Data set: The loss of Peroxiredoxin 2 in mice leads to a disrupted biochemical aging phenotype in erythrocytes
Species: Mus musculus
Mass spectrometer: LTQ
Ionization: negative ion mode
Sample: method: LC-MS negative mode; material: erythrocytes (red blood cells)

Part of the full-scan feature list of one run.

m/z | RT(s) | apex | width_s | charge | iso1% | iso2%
670.5 | 282 | 1.5e3 | 4 | - | - | -
594.4 | 282 | 1.2e3 | 7 | - | - | -
428.5 | 282 | 1.1e3 | 3 | - | - | -
369.0 | 282 | 1.0e3 | 5 | - | - | -
313.0 | 283 | 3.5e3 | 3 | - | - | -
524.0 | 283 | 3.1e3 | 4 | - | - | -
268.5 | 283 | 2.0e3 | 2 | - | - | -
525.0 | 283 | 1.9e3 | 3 | - | - | -
325.0 | 283 | 1.2e3 | 5 | - | - | -
367.4 | 283 | 1.1e3 | 3 | - | - | -
538.2 | 283 | 1.1e3 | 4 | - | - | -
264.4 | 283 | 2.9e3 | 2 | - | - | -
545.9 | 283 | 1.7e3 | 8 | - | - | -
561.6 | 283 | 1.4e3 | 5 | - | - | -
504.4 | 283 | 1.3e3 | 6 | - | - | -
470.2 | 283 | 1.1e3 | 7 | - | - | -
671.3 | 283 | 1.1e3 | 4 | - | - | -
455.3 | 284 | 2.7e3 | 2 | - | - | -
466.0 | 284 | 1.2e3 | 3 | - | - | -
500.0 | 284 | 1.2e3 | 3 | - | - | -
464.9 | 284 | 2.1e3 | 3 | - | - | -
539.8 | 284 | 1.8e3 | 2 | - | - | -
456.4 | 284 | 1.5e3 | 11 | - | - | -
646.5 | 284 | 1.3e3 | 3 | - | - | -
554.5 | 284 | 1.1e3 | 5 | - | - | -
449.9 | 284 | 1.0e3 | 5 | - | - | -
271.2 | 285 | 3.1e3 | 4 | - | - | -
464.5 | 285 | 1.7e3 | 6 | - | - | -
385.6 | 285 | 1.3e3 | 2 | - | - | -
524.6 | 285 | 1.2e3 | 4 | - | - | -
454.1 | 285 | 1.1e3 | 3 | - | - | -
288.2 | 285 | 1.1e3 | 3 | - | - | -
373.5 | 285 | 2.0e3 | 4 | - | - | -
480.4 | 285 | 1.7e3 | 3 | - | - | -
365.6 | 285 | 1.6e3 | 4 | - | - | -
394.6 | 285 | 9.8e2 | 8 | - | - | -
328.4 | 285 | 2.0e3 | 6 | - | - | -
460.2 | 285 | 1.4e3 | 2 | - | - | -
352.1 | 285 | 1.3e3 | 3 | - | - | -
582.4 | 285 | 1.2e3 | 3 | - | - | -
632.9 | 285 | 1.1e3 | 4 | - | - | -
224.0 | 285 | 1.1e3 | 3 | - | - | -
540.4 | 285 | 1.1e3 | 3 | - | - | -
687.1 | 286 | 1.5e3 | 5 | - | - | -
406.9 | 286 | 1.4e3 | 2 | - | - | -
414.2 | 286 | 1.3e3 | 4 | - | - | -
251.8 | 286 | 1.3e3 | 18 | - | - | -
498.4 | 286 | 1.3e3 | 2 | - | - | -
440.5 | 286 | 5.1e3 | 17 | - | - | -
266.4 | 286 | 4.6e3 | 2 | - | - | -
272.4 | 286 | 2.1e3 | 3 | - | - | -
308.6 | 286 | 1.9e3 | 11 | - | - | -
476.8 | 286 | 1.5e3 | 7 | - | - | -
612.7 | 286 | 1.5e3 | 9 | - | - | -
378.6 | 286 | 1.3e3 | 8 | - | - | -
435.8 | 286 | 1.3e3 | 10 | - | - | -
467.9 | 286 | 1.3e3 | 2 | - | - | -
390.7 | 286 | 1.2e3 | 3 | - | - | -
312.5 | 287 | 5.8e3 | 4 | - | - | -
418.6 | 287 | 4.1e3 | 8 | - | - | -
120.3 | 287 | 2.9e3 | 10 | - | - | -
265.3 | 287 | 2.4e3 | 2 | - | - | -
438.4 | 287 | 1.8e3 | 3 | - | - | -
242.1 | 287 | 1.5e3 | 4 | - | - | -
386.7 | 287 | 1.2e3 | 5 | - | - | -
431.9 | 287 | 1.1e3 | 3 | - | - | -
592.1 | 287 | 1.7e3 | 4 | 1 | 32 | -
344.7 | 287 | 1.4e3 | 5 | - | - | -
367.5 | 287 | 1.2e3 | 3 | - | - | -
398.4 | 287 | 1.2e3 | 8 | - | - | -
296.3 | 287 | 1.1e3 | 8 | - | - | -
487.8 | 287 | 1.1e3 | 3 | - | - | -
453.0 | 287 | 1.0e3 | 5 | - | - | -
524.4 | 288 | 2.7e3 | 9 | - | - | -
438.0 | 288 | 2.5e3 | 3 | - | - | -
252.3 | 288 | 2.4e3 | 4 | - | - | -
507.0 | 288 | 1.6e3 | 5 | - | - | -
471.3 | 288 | 1.5e3 | 4 | - | - | -
495.0 | 288 | 1.1e3 | 5 | - | - | -
428.6 | 288 | 1.0e3 | 3 | - | - | -
350.8 | 288 | 2.5e3 | 3 | - | - | -
282.4 | 288 | 1.8e3 | 9 | - | - | -
407.8 | 288 | 1.7e3 | 5 | - | - | -
523.7 | 288 | 1.5e3 | 3 | - | - | -
525.4 | 288 | 1.5e3 | 3 | - | - | -
208.1 | 288 | 1.4e3 | 6 | - | - | -
606.8 | 288 | 1.4e3 | 2 | - | - | -
388.8 | 288 | 1.4e3 | 4 | - | - | -
489.8 | 288 | 1.2e3 | 3 | - | - | -
468.7 | 288 | 1.0e3 | 3 | - | - | -
564.6 | 289 | 2.1e3 | 4 | - | - | -
501.0 | 289 | 1.4e3 | 5 | - | - | -
499.6 | 289 | 1.3e3 | 3 | - | - | -
427.3 | 289 | 1.3e3 | 3 | - | - | -
485.5 | 289 | 1.3e3 | 5 | - | - | -
304.4 | 289 | 1.2e3 | 5 | - | - | -
603.5 | 289 | 1.2e3 | 4 | 1 | 56 | -
372.0 | 289 | 9.9e2 | 3 | - | - | -
404.0 | 289 | 6.3e3 | 2 | 1 | 33 | -
406.0 | 289 | 4.0e3 | 1 | - | - | -
